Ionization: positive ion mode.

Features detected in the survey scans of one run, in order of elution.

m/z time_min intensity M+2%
667.144 16.99 1.1e2 -
575.499 16.99 1.0e2 -
952.555 16.99 7.7e1 -
445.107 16.99 7.3e1 -
435.356 16.99 6.2e1 -
381.318 16.99 6.2e1 -
628.526 17.00 1.4e2 -
401.280 17.00 1.1e2 -
392.291 17.00 7.0e1 -
339.637 17.00 5.6e1 -
559.460 17.01 1.2e2 -
226.176 17.01 1.1e2 -
209.152 17.01 5.1e1 -
409.336 17.01 5.0e1 -
658.485 17.01 1.3e2 -
589.506 17.01 1.0e2 -
635.584 17.01 1.0e2 -
384.335 17.01 8.7e1 -
541.417 17.01 7.7e1 -
211.167 17.01 7.0e1 -
336.302 17.01 6.7e1 -
898.723 17.01 6.3e1 -
395.330 17.01 6.2e1 -
716.521 17.01 5.7e1 -
611.601 17.01 5.5e1 -
636.605 17.02 1.4e2 -
660.608 17.02 1.3e2 -
335.270 17.02 1.0e2 -
499.386 17.02 9.7e1 -
406.318 17.02 9.0e1 -
654.551 17.02 8.6e1 -
661.479 17.02 8.3e1 -
597.474 17.02 7.6e1 -
711.576 17.02 6.7e1 -
457.339 17.02 6.1e1 -
367.305 17.02 5.6e1 -
433.340 17.02 5.5e1 -
745.545 17.02 5.0e1 -
472.358 17.02 4.0e1 -
601.489 17.03 1.4e2 -
